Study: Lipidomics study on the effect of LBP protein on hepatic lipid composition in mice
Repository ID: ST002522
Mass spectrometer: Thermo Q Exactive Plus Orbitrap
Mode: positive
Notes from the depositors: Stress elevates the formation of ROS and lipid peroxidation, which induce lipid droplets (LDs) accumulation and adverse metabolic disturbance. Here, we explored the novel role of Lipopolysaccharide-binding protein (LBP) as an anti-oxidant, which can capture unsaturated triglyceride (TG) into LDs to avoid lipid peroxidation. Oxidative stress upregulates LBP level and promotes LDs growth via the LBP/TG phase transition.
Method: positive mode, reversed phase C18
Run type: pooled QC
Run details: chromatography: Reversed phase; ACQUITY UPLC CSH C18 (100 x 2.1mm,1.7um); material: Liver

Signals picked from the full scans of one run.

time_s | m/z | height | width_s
257 | 566.3205 | 1.9e6 | 16
257 | 319.2623 | 1.8e6 | 10
257 | 879.7386 | 1.7e6 | 16
257 | 810.5251 | 1.1e6 | 11
257 | 813.5435 | 9.7e5 | 19
257 | 852.5337 | 9.6e5 | 23
257 | 881.7527 | 9.6e5 | 16
258 | 518.3207 | 1.2e7 | 16
258 | 546.3518 | 8.3e6 | 16
258 | 558.4355 | 6.9e6 | 11
258 | 544.3379 | 3.7e6 | 25
258 | 542.3205 | 3.5e6 | 16
258 | 590.3208 | 2.2e6 | 16
258 | 504.3049 | 1.2e6 | 18
258 | 860.5399 | 1.2e6 | 21
258 | 480.3077 | 1.1e6 | 26
258 | 232.0609 | 1.1e6 | 24
258 | 796.5101 | 9.4e5 | 18
258 | 780.5498 | 9.3e5 | 16
258 | 836.5407 | 9.1e5 | 18
258 | 791.5612 | 8.7e5 | 26
258 | 502.2914 | 8.5e5 | 26
259 | 975.7765 | 2.4e6 | 4
259 | 788.5421 | 1.2e6 | 22
259 | 401.3406 | 8.6e5 | 11
261 | 524.3700 | 8.7e6 | 26
261 | 454.2918 | 1.9e6 | 27
261 | 500.4663 | 1.4e6 | 12
261 | 483.3265 | 1.4e6 | 27
264 | 496.3387 | 1.3e7 | 24
264 | 443.2670 | 7.8e6 | 9
264 | 763.5645 | 7.3e6 | 13
264 | 520.3394 | 3.9e6 | 15
264 | 765.6017 | 3.7e6 | 13
264 | 568.3384 | 2.8e6 | 24
264 | 801.5748 | 2.7e6 | 9
264 | 850.5224 | 2.2e6 | 14
264 | 522.3548 | 2.2e6 | 27
264 | 790.5575 | 2.0e6 | 27
264 | 762.5672 | 1.8e6 | 13
264 | 838.5574 | 1.8e6 | 16
264 | 758.5677 | 1.7e6 | 16
264 | 484.2936 | 1.5e6 | 9
264 | 526.2917 | 1.4e6 | 24
264 | 782.5680 | 1.3e6 | 31
264 | 814.5571 | 1.1e6 | 26
264 | 760.6452 | 1.1e6 | 8
264 | 830.5527 | 9.9e5 | 27
264 | 764.6048 | 8.8e5 | 13
264 | 760.5826 | 8.5e5 | 19
265 | 746.5942 | 8.5e6 | 12
265 | 742.6358 | 7.5e6 | 8
265 | 485.5031 | 5.5e6 | 12
265 | 716.3999 | 3.3e6 | 11
265 | 381.2965 | 1.9e6 | 13
265 | 741.6392 | 1.6e6 | 8
265 | 744.4328 | 1.5e6 | 9
265 | 557.4418 | 1.4e6 | 7
265 | 806.5633 | 1.3e6 | 31
266 | 785.5465 | 1.8e6 | 16
266 | 840.5726 | 1.4e6 | 15
266 | 437.1924 | 1.1e6 | 29
268 | 769.5726 | 8.7e6 | 16
268 | 721.3552 | 4.3e6 | 9
268 | 768.5775 | 2.1e6 | 15
268 | 769.6422 | 1.5e6 | 17
268 | 737.3296 | 1.1e6 | 11
268 | 854.5522 | 1.1e6 | 33
268 | 429.2968 | 9.0e5 | 9
270 | 874.7832 | 5.0e6 | 42
270 | 872.7680 | 3.6e6 | 16
270 | 898.7831 | 2.7e6 | 12
270 | 900.7984 | 2.6e6 | 18
270 | 848.7679 | 1.8e6 | 16
270 | 896.7677 | 1.7e6 | 15
270 | 922.7825 | 1.2e6 | 13
270 | 846.7523 | 9.5e5 | 11
270 | 870.7528 | 8.9e5 | 13
270 | 920.7679 | 8.8e5 | 9
271 | 413.2652 | 6.3e6 | 8
273 | 391.2832 | 5.6e6 | 15
274 | 436.3411 | 1.5e6 | 12
276 | 456.4401 | 1.6e7 | 12
278 | 877.7245 | 1.1e6 | 24
281 | 300.2711 | 9.2e6 | 10
282 | 295.2624 | 1.3e6 | 14
282 | 538.4222 | 1.2e6 | 11
282 | 263.2363 | 8.9e5 | 14
284 | 449.3516 | 1.4e6 | 12
287 | 755.5584 | 1.3e7 | 11
287 | 480.2767 | 5.3e6 | 12
287 | 498.2872 | 5.3e6 | 12
287 | 738.5322 | 3.3e6 | 11
287 | 515.3137 | 1.5e6 | 12
287 | 494.3594 | 1.3e6 | 13
287 | 1476.0565 | 9.1e5 | 6
288 | 338.3405 | 2.3e6 | 11
288 | 760.5136 | 8.6e5 | 12
289 | 407.3844 | 9.8e5 | 11
291 | 781.5749 | 8.8e5 | 12
293 | 326.2865 | 1.3e6 | 13
294 | 1258.6373 | 1.6e6 | 9
296 | 643.2911 | 1.2e7 | 10
296 | 694.3984 | 1.1e7 | 10
296 | 665.3474 | 8.0e6 | 10
296 | 679.3624 | 4.0e6 | 10
296 | 659.2654 | 2.9e6 | 12
296 | 684.3181 | 2.3e6 | 12
296 | 1286.6678 | 1.7e6 | 8
296 | 1263.5924 | 1.5e6 | 8
296 | 680.3843 | 1.1e6 | 12
303 | 490.4243 | 2.1e6 | 14
304 | 567.3786 | 5.0e6 | 10
304 | 545.3971 | 1.5e6 | 10
307 | 574.4367 | 6.4e6 | 9
307 | 473.3168 | 4.7e6 | 9
307 | 518.3747 | 3.3e6 | 9
307 | 560.4213 | 2.6e6 | 9
309 | 593.3952 | 1.4e6 | 9
309 | 579.3788 | 1.2e6 | 9
315 | 605.3954 | 1.0e6 | 10
315 | 368.4241 | 9.5e5 | 10
322 | 902.8139 | 3.1e6 | 17
322 | 926.8137 | 1.3e6 | 15
322 | 928.8294 | 1.2e6 | 15
333 | 580.4324 | 2.2e6 | 10
333 | 702.2128 | 1.3e6 | 8
334 | 884.5413 | 1.7e7 | 10
334 | 385.2726 | 6.2e6 | 10
334 | 867.5152 | 2.6e6 | 10
334 | 889.4966 | 1.9e6 | 11
334 | 912.5727 | 1.5e6 | 11
336 | 774.5625 | 3.4e6 | 10
336 | 812.5410 | 1.0e6 | 13
337 | 645.4336 | 1.1e6 | 28
338 | 738.3342 | 9.6e5 | 10
347 | 528.4974 | 2.1e6 | 8
347 | 321.3142 | 1.0e6 | 7
348 | 814.5574 | 3.0e6 | 13
348 | 796.5096 | 1.7e6 | 17
348 | 624.4465 | 1.7e6 | 7
348 | 360.3225 | 1.5e6 | 9
348 | 810.5263 | 1.3e6 | 9
348 | 925.5177 | 1.2e6 | 17
348 | 778.4994 | 9.5e5 | 16
348 | 780.5144 | 8.7e5 | 21
349 | 774.5625 | 8.3e6 | 9
349 | 361.2726 | 4.6e6 | 11
349 | 843.5148 | 4.2e6 | 11
349 | 823.5657 | 2.9e6 | 14
349 | 586.4671 | 2.6e6 | 8
349 | 762.5050 | 1.4e6 | 21
349 | 786.5271 | 1.3e6 | 11
351 | 790.5577 | 4.1e6 | 12
351 | 865.4972 | 1.3e6 | 9
351 | 758.5673 | 1.1e6 | 13
351 | 806.5674 | 8.6e5 | 16
352 | 496.3387 | 6.5e6 | 16
352 | 798.5620 | 4.2e6 | 12
352 | 524.3700 | 3.0e6 | 14
352 | 780.5520 | 1.6e6 | 8
352 | 782.5666 | 1.1e6 | 13
352 | 522.3548 | 1.0e6 | 17
352 | 842.5868 | 8.4e5 | 11
353 | 513.5344 | 5.4e6 | 8
353 | 874.7831 | 4.0e6 | 18
353 | 796.5452 | 4.0e6 | 10
353 | 872.7679 | 2.6e6 | 18
353 | 812.5408 | 2.5e6 | 8
353 | 544.3381 | 2.0e6 | 13
353 | 898.7824 | 1.9e6 | 14
353 | 520.3391 | 1.8e6 | 16
353 | 840.5700 | 1.7e6 | 12
353 | 848.7677 | 1.6e6 | 16
353 | 568.3384 | 1.4e6 | 16
353 | 881.7523 | 1.4e6 | 9
353 | 877.7245 | 1.3e6 | 8
353 | 896.7673 | 1.2e6 | 16
353 | 232.0609 | 1.0e6 | 8
353 | 750.5053 | 1.0e6 | 8
353 | 905.7541 | 9.3e5 | 8
353 | 850.7820 | 8.5e5 | 23
355 | 518.3208 | 5.5e6 | 7
355 | 820.5466 | 5.0e6 | 8
355 | 844.5478 | 3.3e6 | 9
355 | 879.7388 | 2.2e6 | 9
355 | 546.3520 | 2.0e6 | 9
355 | 482.3232 | 2.0e6 | 17
355 | 542.3206 | 1.9e6 | 9
355 | 798.5244 | 1.9e6 | 6
355 | 846.5594 | 1.8e6 | 9
355 | 566.3204 | 1.3e6 | 7
355 | 590.3211 | 1.2e6 | 7
355 | 825.5058 | 9.9e5 | 13
355 | 772.4848 | 9.5e5 | 5
355 | 903.7391 | 9.3e5 | 10
355 | 848.5779 | 9.3e5 | 12
355 | 853.7234 | 8.5e5 | 9
355 | 863.5531 | 8.5e5 | 13
356 | 886.5566 | 7.3e6 | 8
356 | 604.4597 | 1.8e6 | 8
356 | 387.2891 | 1.4e6 | 8
356 | 869.5303 | 1.2e6 | 6
356 | 454.2917 | 1.1e6 | 17
356 | 391.2832 | 8.6e5 | 22
357 | 961.6487 | 4.4e6 | 6
357 | 297.2780 | 4.1e6 | 8
357 | 794.5294 | 2.7e6 | 6
357 | 526.2917 | 9.4e5 | 17
358 | 337.2726 | 1.5e7 | 7
358 | 385.2726 | 1.5e7 | 7
358 | 819.5150 | 1.2e7 | 7
358 | 955.5671 | 8.6e6 | 6
358 | 772.5465 | 2.9e6 | 8
358 | 801.5040 | 2.7e6 | 8
358 | 976.6626 | 9.2e5 | 7
360 | 841.4970 | 2.5e6 | 9
360 | 451.3671 | 1.7e6 | 7
360 | 1655.0486 | 9.0e5 | 5
361 | 864.5725 | 1.5e6 | 18
365 | 606.4756 | 1.7e6 | 8
368 | 340.3565 | 1.0e6 | 8
369 | 822.5627 | 5.7e6 | 8
369 | 783.5904 | 4.8e6 | 7
369 | 480.2771 | 1.8e6 | 8
369 | 498.2874 | 1.8e6 | 7
369 | 766.5636 | 1.0e6 | 8
375 | 698.4989 | 3.6e6 | 7
375 | 670.4677 | 3.0e6 | 7
375 | 754.5609 | 1.3e6 | 7
376 | 812.5421 | 6.1e6 | 8
376 | 902.8143 | 4.5e6 | 7
376 | 900.7991 | 3.6e6 | 7
376 | 876.7985 | 3.2e6 | 7
376 | 926.8140 | 1.5e6 | 22
376 | 795.5155 | 1.4e6 | 8
376 | 924.7986 | 1.3e6 | 7
376 | 928.8295 | 1.3e6 | 22
376 | 899.7865 | 1.3e6 | 7
376 | 740.5460 | 1.2e6 | 7
376 | 817.4978 | 8.4e5 | 8
376 | 930.8439 | 8.4e5 | 22
378 | 886.5571 | 3.1e6 | 8
378 | 883.5821 | 1.4e6 | 8
380 | 820.5461 | 1.4e6 | 15
380 | 814.5548 | 1.2e6 | 17
382 | 328.3022 | 2.8e6 | 8
384 | 702.5058 | 3.0e6 | 10
386 | 788.5420 | 7.4e6 | 7
386 | 337.2726 | 4.9e6 | 8
386 | 771.5150 | 2.3e6 | 7
386 | 780.5151 | 2.1e6 | 8
386 | 793.4972 | 1.2e6 | 7
386 | 816.5727 | 1.1e6 | 8
387 | 798.5622 | 3.6e6 | 14
387 | 774.5627 | 2.4e6 | 19
389 | 802.5361 | 3.5e6 | 10
389 | 852.5520 | 2.0e6 | 8
389 | 796.5470 | 1.5e6 | 13
389 | 595.4104 | 1.3e6 | 7
391 | 752.5212 | 2.2e6 | 14
391 | 620.4911 | 1.5e6 | 8
393 | 854.5529 | 1.1e6 | 15
394 | 778.5366 | 6.4e6 | 8
394 | 862.5577 | 1.4e6 | 8
398 | 888.5727 | 1.3e6 | 9
400 | 701.4771 | 9.5e5 | 7
401 | 776.2303 | 1.6e6 | 7
402 | 836.5415 | 1.1e6 | 8
404 | 726.5292 | 7.8e6 | 7
404 | 653.4406 | 7.7e6 | 7
404 | 711.4930 | 3.9e6 | 7
404 | 697.4774 | 3.8e6 | 7
404 | 556.5286 | 3.5e6 | 7
404 | 814.5568 | 2.5e6 | 8
404 | 691.3962 | 1.8e6 | 7
404 | 632.4794 | 1.7e6 | 5
404 | 675.4221 | 1.7e6 | 7
408 | 778.5364 | 6.7e6 | 11
408 | 802.5930 | 1.2e6 | 9
408 | 800.5182 | 8.8e5 | 11
409 | 803.5380 | 9.9e5 | 11
409 | 655.4900 | 9.3e5 | 13
410 | 838.5568 | 1.5e7 | 8
410 | 828.5518 | 1.3e7 | 15
410 | 798.5625 | 5.5e6 | 12
410 | 339.2884 | 4.0e6 | 7
410 | 821.5295 | 3.0e6 | 7
410 | 385.2726 | 3.0e6 | 7
410 | 866.5877 | 2.0e6 | 12
410 | 850.5339 | 1.8e6 | 15
410 | 843.5122 | 1.6e6 | 8
412 | 796.5474 | 1.5e6 | 7
412 | 818.5890 | 1.5e6 | 15
412 | 447.3458 | 1.4e6 | 26
412 | 579.4006 | 1.4e6 | 5
412 | 574.4451 | 1.3e6 | 7
412 | 492.4036 | 1.1e6 | 27
412 | 906.5701 | 9.9e5 | 7
413 | 822.5657 | 3.4e6 | 15
413 | 820.5465 | 1.8e6 | 10
414 | 864.5727 | 2.2e6 | 8
416 | 608.4642 | 5.5e6 | 8
416 | 842.5878 | 2.0e6 | 8
416 | 826.5926 | 1.8e6 | 8
416 | 762.5267 | 1.5e6 | 9
416 | 573.4861 | 9.2e5 | 11
417 | 900.5490 | 4.6e6 | 7
418 | 776.5182 | 4.7e6 | 8
418 | 812.5419 | 9.2e5 | 7
420 | 728.5212 | 6.7e6 | 7
420 | 802.5934 | 1.7e6 | 7
420 | 442.3529 | 1.3e6 | 7
420 | 842.5076 | 8.4e5 | 11
421 | 429.3716 | 1.7e6 | 7
421 | 716.5203 | 8.4e5 | 11
424 | 848.5798 | 8.9e5 | 32
425 | 556.5285 | 1.4e7 | 8
425 | 794.5297 | 6.4e6 | 7
425 | 840.5721 | 2.4e6 | 15
425 | 810.5021 | 9.3e5 | 6
427 | 675.5427 | 1.2e7 | 7
427 | 800.5170 | 9.6e6 | 7
427 | 814.5571 | 8.1e6 | 7
427 | 541.5655 | 3.6e6 | 8
427 | 797.5308 | 2.3e6 | 7
427 | 361.2726 | 2.1e6 | 7
427 | 697.5249 | 1.7e6 | 6
427 | 816.4920 | 1.4e6 | 7
427 | 736.4898 | 1.1e6 | 8
428 | 786.5046 | 3.4e6 | 10
428 | 590.4803 | 1.7e6 | 7
428 | 650.4990 | 9.3e5 | 8
429 | 599.5025 | 1.4e7 | 7
429 | 771.5162 | 6.4e6 | 7
429 | 816.5746 | 2.7e6 | 5
429 | 793.4959 | 2.4e6 | 7
429 | 832.5672 | 1.1e6 | 7
431 | 900.5569 | 5.5e6 | 8
431 | 822.5623 | 4.3e6 | 8
431 | 623.5027 | 2.5e6 | 7
431 | 883.5299 | 1.4e6 | 5
431 | 841.5758 | 1.3e6 | 12
431 | 1551.0589 | 1.2e6 | 5
432 | 802.5334 | 1.7e7 | 7
432 | 818.5074 | 2.3e6 | 7
432 | 1560.0927 | 1.4e6 | 5
434 | 798.5633 | 6.2e6 | 9
434 | 678.5056 | 3.0e6 | 8
434 | 752.5205 | 1.8e6 | 8
434 | 462.1455 | 1.5e6 | 9
434 | 301.2263 | 9.9e5 | 10
434 | 445.1186 | 8.4e5 | 9
435 | 876.5491 | 9.6e6 | 7
435 | 766.5365 | 3.6e6 | 9
435 | 748.5474 | 2.4e6 | 7
435 | 213.6382 | 1.9e6 | 7
435 | 892.5224 | 1.4e6 | 7
435 | 1584.0940 | 1.3e6 | 7
435 | 213.6447 | 1.1e6 | 7
435 | 213.8892 | 1.1e6 | 7
435 | 640.5150 | 8.6e5 | 9
436 | 826.5337 | 1.5e7 | 13
436 | 339.2884 | 6.8e6 | 7
436 | 337.2727 | 6.2e6 | 8
436 | 201.1346 | 3.1e6 | 9
436 | 201.1406 | 2.3e6 | 8
436 | 842.5083 | 2.3e6 | 12
436 | 1608.0971 | 2.1e6 | 5
436 | 1658.1117 | 2.0e6 | 5
436 | 600.4627 | 1.8e6 | 14
436 | 201.3854 | 1.5e6 | 10
436 | 1577.0735 | 1.4e6 | 7
436 | 201.3913 | 1.1e6 | 8
436 | 818.5880 | 1.1e6 | 8
437 | 790.5577 | 1.6e7 | 8
437 | 773.5288 | 5.6e6 | 6
437 | 650.4763 | 1.3e6 | 5
437 | 776.5769 | 9.9e5 | 6
439 | 850.5943 | 2.8e6 | 8
439 | 723.5399 | 2.0e6 | 8
441 | 704.5214 | 9.9e6 | 12
441 | 880.5829 | 7.6e6 | 7
441 | 557.4551 | 3.8e6 | 5
441 | 705.5545 | 1.7e6 | 7
441 | 698.5336 | 1.3e6 | 7
441 | 890.5891 | 8.8e5 | 5
443 | 858.5702 | 1.8e6 | 12
443 | 726.5049 | 9.4e5 | 7
444 | 728.5210 | 4.6e6 | 8
445 | 736.4903 | 7.4e6 | 8
445 | 776.5184 | 6.5e6 | 5
445 | 866.5880 | 9.5e5 | 12
447 | 911.6138 | 3.6e6 | 6
447 | 712.4895 | 1.4e6 | 9
447 | 738.5408 | 9.9e5 | 8
447 | 818.5663 | 8.7e5 | 5
448 | 812.5425 | 1.3e7 | 5
448 | 889.6306 | 1.2e7 | 5
448 | 623.5028 | 6.5e6 | 8
